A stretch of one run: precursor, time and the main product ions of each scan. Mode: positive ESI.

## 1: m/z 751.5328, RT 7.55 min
peak_mz = 751.534 | relInt = 9999
peak_mz = 749.515 | relInt = 315
peak_mz = 357.286 | relInt = 353
peak_mz = 329.163 | relInt = 195
peak_mz = 237.116 | relInt = 247
peak_mz = 235.138 | relInt = 181
peak_mz = 209.081 | relInt = 323
peak_mz = 197.082 | relInt = 316
peak_mz = 195.104 | relInt = 211
peak_mz = 123.045 | relInt = 332

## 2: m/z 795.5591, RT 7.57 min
peak_mz = 795.560 | relInt = 9999
peak_mz = 793.546 | relInt = 142
peak_mz = 793.448 | relInt = 138
peak_mz = 267.127 | relInt = 149
peak_mz = 251.094 | relInt = 149
peak_mz = 237.115 | relInt = 136
peak_mz = 211.099 | relInt = 176
peak_mz = 181.087 | relInt = 184
peak_mz = 137.059 | relInt = 171
peak_mz = 123.044 | relInt = 258

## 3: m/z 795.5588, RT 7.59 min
peak_mz = 795.559 | relInt = 9999
peak_mz = 329.162 | relInt = 88
peak_mz = 253.107 | relInt = 89
peak_mz = 211.097 | relInt = 125
peak_mz = 197.083 | relInt = 169
peak_mz = 181.087 | relInt = 119
peak_mz = 137.059 | relInt = 104
peak_mz = 133.089 | relInt = 96
peak_mz = 123.083 | relInt = 110
peak_mz = 123.043 | relInt = 210

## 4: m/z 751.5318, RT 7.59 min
peak_mz = 751.532 | relInt = 9999
peak_mz = 749.517 | relInt = 153
peak_mz = 357.282 | relInt = 103
peak_mz = 255.125 | relInt = 90
peak_mz = 237.110 | relInt = 110
peak_mz = 209.083 | relInt = 105
peak_mz = 197.084 | relInt = 115
peak_mz = 195.105 | relInt = 123
peak_mz = 181.087 | relInt = 92
peak_mz = 123.045 | relInt = 181

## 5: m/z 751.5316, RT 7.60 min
peak_mz = 751.533 | relInt = 9999
peak_mz = 385.190 | relInt = 52
peak_mz = 357.284 | relInt = 56
peak_mz = 267.125 | relInt = 71
peak_mz = 255.125 | relInt = 57
peak_mz = 197.084 | relInt = 72
peak_mz = 133.088 | relInt = 100
peak_mz = 123.046 | relInt = 104
peak_mz = 99.046 | relInt = 54

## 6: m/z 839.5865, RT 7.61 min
peak_mz = 839.586 | relInt = 9999
peak_mz = 837.545 | relInt = 77
peak_mz = 837.422 | relInt = 89
peak_mz = 237.114 | relInt = 111
peak_mz = 197.083 | relInt = 84
peak_mz = 195.105 | relInt = 79
peak_mz = 181.088 | relInt = 81
peak_mz = 133.087 | relInt = 76
peak_mz = 123.044 | relInt = 102
peak_mz = 89.063 | relInt = 103

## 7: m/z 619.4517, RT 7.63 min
peak_mz = 619.451 | relInt = 9999
peak_mz = 617.433 | relInt = 70
peak_mz = 558.026 | relInt = 128
peak_mz = 541.015 | relInt = 53
peak_mz = 540.017 | relInt = 391
peak_mz = 477.999 | relInt = 142
peak_mz = 476.003 | relInt = 68
peak_mz = 456.001 | relInt = 82
peak_mz = 393.979 | relInt = 64
peak_mz = 331.959 | relInt = 52

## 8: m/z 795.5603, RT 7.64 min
peak_mz = 795.560 | relInt = 9999
peak_mz = 415.204 | relInt = 70
peak_mz = 223.097 | relInt = 71
peak_mz = 209.083 | relInt = 76
peak_mz = 195.104 | relInt = 52
peak_mz = 137.062 | relInt = 59
peak_mz = 133.088 | relInt = 60
peak_mz = 123.084 | relInt = 62
peak_mz = 123.043 | relInt = 106

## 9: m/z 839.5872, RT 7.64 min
peak_mz = 839.586 | relInt = 9999
peak_mz = 836.638 | relInt = 92
peak_mz = 403.204 | relInt = 80
peak_mz = 237.117 | relInt = 68
peak_mz = 209.080 | relInt = 71
peak_mz = 181.089 | relInt = 74
peak_mz = 177.116 | relInt = 67
peak_mz = 137.062 | relInt = 107
peak_mz = 133.089 | relInt = 122
peak_mz = 123.044 | relInt = 82

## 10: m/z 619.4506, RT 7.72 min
peak_mz = 619.451 | relInt = 9999
peak_mz = 561.410 | relInt = 126
peak_mz = 540.019 | relInt = 165

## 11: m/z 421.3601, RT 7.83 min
peak_mz = 419.323 | relInt = 476
peak_mz = 237.057 | relInt = 549
peak_mz = 209.085 | relInt = 627
peak_mz = 199.004 | relInt = 749
peak_mz = 180.993 | relInt = 9999
peak_mz = 162.982 | relInt = 3977
peak_mz = 152.997 | relInt = 2656
peak_mz = 134.986 | relInt = 1742
peak_mz = 133.090 | relInt = 659
peak_mz = 89.063 | relInt = 519

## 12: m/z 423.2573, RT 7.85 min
peak_mz = 237.113 | relInt = 260
peak_mz = 237.055 | relInt = 292
peak_mz = 199.004 | relInt = 840
peak_mz = 181.996 | relInt = 355
peak_mz = 180.993 | relInt = 9999
peak_mz = 162.983 | relInt = 3620
peak_mz = 152.998 | relInt = 3420
peak_mz = 134.987 | relInt = 1855
peak_mz = 123.084 | relInt = 285
peak_mz = 123.043 | relInt = 250

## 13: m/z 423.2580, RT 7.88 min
peak_mz = 237.113 | relInt = 352
peak_mz = 237.055 | relInt = 331
peak_mz = 199.003 | relInt = 1007
peak_mz = 181.996 | relInt = 363
peak_mz = 180.993 | relInt = 9999
peak_mz = 162.982 | relInt = 4353
peak_mz = 152.998 | relInt = 2966
peak_mz = 134.987 | relInt = 1965
peak_mz = 123.043 | relInt = 328
peak_mz = 89.061 | relInt = 401

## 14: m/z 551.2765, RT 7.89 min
peak_mz = 551.276 | relInt = 9999
peak_mz = 549.375 | relInt = 831
peak_mz = 524.283 | relInt = 1637
peak_mz = 523.280 | relInt = 2983
peak_mz = 495.285 | relInt = 951
peak_mz = 295.159 | relInt = 681
peak_mz = 197.081 | relInt = 719
peak_mz = 181.086 | relInt = 749
peak_mz = 123.084 | relInt = 770
peak_mz = 123.045 | relInt = 818

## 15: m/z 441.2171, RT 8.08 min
peak_mz = 237.114 | relInt = 9408
peak_mz = 223.096 | relInt = 6230
peak_mz = 195.102 | relInt = 7695
peak_mz = 183.065 | relInt = 5722
peak_mz = 181.086 | relInt = 8422
peak_mz = 179.070 | relInt = 6928
peak_mz = 123.120 | relInt = 5722
peak_mz = 123.083 | relInt = 5922
peak_mz = 123.043 | relInt = 9999
peak_mz = 95.087 | relInt = 6469

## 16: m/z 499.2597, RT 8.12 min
peak_mz = 499.258 | relInt = 3911
peak_mz = 255.127 | relInt = 4912
peak_mz = 253.146 | relInt = 4167
peak_mz = 237.114 | relInt = 7387
peak_mz = 223.100 | relInt = 4614
peak_mz = 209.081 | relInt = 6157
peak_mz = 195.106 | relInt = 7714
peak_mz = 181.086 | relInt = 8905
peak_mz = 123.082 | relInt = 6752
peak_mz = 123.045 | relInt = 9999

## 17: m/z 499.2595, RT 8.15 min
peak_mz = 255.123 | relInt = 7455
peak_mz = 237.115 | relInt = 8871
peak_mz = 235.133 | relInt = 7104
peak_mz = 209.082 | relInt = 8774
peak_mz = 197.081 | relInt = 7592
peak_mz = 195.102 | relInt = 6738
peak_mz = 181.086 | relInt = 7572
peak_mz = 155.012 | relInt = 9608
peak_mz = 137.058 | relInt = 8525
peak_mz = 123.043 | relInt = 9999

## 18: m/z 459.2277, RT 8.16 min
peak_mz = 457.356 | relInt = 9999
peak_mz = 299.067 | relInt = 1230
peak_mz = 255.125 | relInt = 1050
peak_mz = 237.113 | relInt = 771
peak_mz = 225.049 | relInt = 845
peak_mz = 197.082 | relInt = 1119
peak_mz = 181.087 | relInt = 710
peak_mz = 139.077 | relInt = 956
peak_mz = 137.060 | relInt = 1122
peak_mz = 123.044 | relInt = 1799

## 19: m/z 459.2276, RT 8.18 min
peak_mz = 457.357 | relInt = 9999
peak_mz = 255.126 | relInt = 1410
peak_mz = 197.082 | relInt = 1935
peak_mz = 193.086 | relInt = 943
peak_mz = 183.068 | relInt = 1095
peak_mz = 181.085 | relInt = 879
peak_mz = 165.092 | relInt = 949
peak_mz = 137.059 | relInt = 1520
peak_mz = 123.082 | relInt = 1471
peak_mz = 123.044 | relInt = 1916

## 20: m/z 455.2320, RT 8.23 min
peak_mz = 267.125 | relInt = 6689
peak_mz = 251.131 | relInt = 3825
peak_mz = 237.112 | relInt = 4106
peak_mz = 223.098 | relInt = 5068
peak_mz = 209.082 | relInt = 9291
peak_mz = 193.085 | relInt = 5644
peak_mz = 137.059 | relInt = 4770
peak_mz = 123.080 | relInt = 4004
peak_mz = 123.044 | relInt = 9999
peak_mz = 109.104 | relInt = 5849

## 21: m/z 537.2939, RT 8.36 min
peak_mz = 537.294 | relInt = 9999
peak_mz = 522.270 | relInt = 539
peak_mz = 511.306 | relInt = 291
peak_mz = 510.303 | relInt = 1695
peak_mz = 509.299 | relInt = 4050
peak_mz = 508.253 | relInt = 341
peak_mz = 438.280 | relInt = 338
peak_mz = 437.277 | relInt = 983
peak_mz = 422.256 | relInt = 294
peak_mz = 123.043 | relInt = 290

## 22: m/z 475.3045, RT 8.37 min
peak_mz = 364.179 | relInt = 1911
peak_mz = 363.178 | relInt = 7524
peak_mz = 308.119 | relInt = 1715
peak_mz = 307.114 | relInt = 9999
peak_mz = 255.125 | relInt = 1329
peak_mz = 252.053 | relInt = 1608
peak_mz = 251.050 | relInt = 9779
peak_mz = 197.082 | relInt = 848
peak_mz = 123.082 | relInt = 1077
peak_mz = 123.043 | relInt = 1522

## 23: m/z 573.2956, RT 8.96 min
peak_mz = 571.442 | relInt = 3371
peak_mz = 329.161 | relInt = 6850
peak_mz = 311.151 | relInt = 4209
peak_mz = 255.123 | relInt = 4008
peak_mz = 237.113 | relInt = 3464
peak_mz = 197.080 | relInt = 4575
peak_mz = 195.101 | relInt = 2851
peak_mz = 181.086 | relInt = 4475
peak_mz = 137.059 | relInt = 2739
peak_mz = 123.044 | relInt = 9999

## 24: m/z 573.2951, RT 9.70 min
peak_mz = 571.477 | relInt = 9999
peak_mz = 329.159 | relInt = 5419
peak_mz = 295.157 | relInt = 4257
peak_mz = 255.125 | relInt = 6782
peak_mz = 253.108 | relInt = 4328
peak_mz = 209.080 | relInt = 5761
peak_mz = 197.080 | relInt = 5639
peak_mz = 181.084 | relInt = 6630
peak_mz = 137.059 | relInt = 5566
peak_mz = 123.044 | relInt = 9252

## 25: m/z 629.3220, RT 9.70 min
peak_mz = 329.159 | relInt = 9999
peak_mz = 311.151 | relInt = 5405
peak_mz = 255.122 | relInt = 4467
peak_mz = 237.112 | relInt = 3842
peak_mz = 209.080 | relInt = 4502
peak_mz = 197.081 | relInt = 5468
peak_mz = 195.102 | relInt = 5678
peak_mz = 181.084 | relInt = 4370
peak_mz = 137.059 | relInt = 4294
peak_mz = 123.043 | relInt = 7660

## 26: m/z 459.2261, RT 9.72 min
peak_mz = 269.140 | relInt = 3298
peak_mz = 255.126 | relInt = 6474
peak_mz = 223.097 | relInt = 2968
peak_mz = 209.080 | relInt = 2785
peak_mz = 197.082 | relInt = 5571
peak_mz = 183.064 | relInt = 3152
peak_mz = 181.086 | relInt = 5854
peak_mz = 137.059 | relInt = 4699
peak_mz = 123.082 | relInt = 4211
peak_mz = 123.044 | relInt = 9999

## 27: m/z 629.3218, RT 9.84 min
peak_mz = 329.159 | relInt = 8515
peak_mz = 323.148 | relInt = 5971
peak_mz = 255.123 | relInt = 7870
peak_mz = 237.114 | relInt = 5532
peak_mz = 209.080 | relInt = 6410
peak_mz = 197.080 | relInt = 7182
peak_mz = 195.102 | relInt = 5102
peak_mz = 181.085 | relInt = 6142
peak_mz = 137.059 | relInt = 5068
peak_mz = 123.043 | relInt = 9999

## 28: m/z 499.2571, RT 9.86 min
peak_mz = 295.155 | relInt = 3586
peak_mz = 255.124 | relInt = 4033
peak_mz = 251.126 | relInt = 3813
peak_mz = 237.113 | relInt = 4013
peak_mz = 223.096 | relInt = 3547
peak_mz = 197.080 | relInt = 4028
peak_mz = 195.100 | relInt = 4648
peak_mz = 181.085 | relInt = 6899
peak_mz = 123.082 | relInt = 3330
peak_mz = 123.043 | relInt = 9999

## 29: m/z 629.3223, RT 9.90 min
peak_mz = 329.159 | relInt = 9999
peak_mz = 323.150 | relInt = 5605
peak_mz = 255.123 | relInt = 8671
peak_mz = 237.113 | relInt = 6547
peak_mz = 209.081 | relInt = 7626
peak_mz = 197.080 | relInt = 8207
peak_mz = 195.101 | relInt = 5800
peak_mz = 181.087 | relInt = 6420
peak_mz = 137.059 | relInt = 8066
peak_mz = 123.043 | relInt = 9335

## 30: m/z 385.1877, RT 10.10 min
peak_mz = 255.124 | relInt = 9999
peak_mz = 237.112 | relInt = 2308
peak_mz = 197.080 | relInt = 2715
peak_mz = 183.065 | relInt = 6137
peak_mz = 181.086 | relInt = 2780
peak_mz = 139.076 | relInt = 3549
peak_mz = 137.059 | relInt = 2293
peak_mz = 123.083 | relInt = 2744
peak_mz = 123.044 | relInt = 6616
peak_mz = 121.064 | relInt = 2719

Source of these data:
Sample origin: Homo sapiens
Mass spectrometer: maXis
Preparation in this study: Dry fecal swabs extracted with 90% ethanol, resuspended in 50% methanol; internal standards sulfonamides; C18 reverse-phase UHPLC, Bruker maXis Impact HD, positive ESI.
Material: feces (swab extract)
Method: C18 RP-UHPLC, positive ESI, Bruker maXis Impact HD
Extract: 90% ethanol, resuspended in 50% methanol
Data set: feeding study
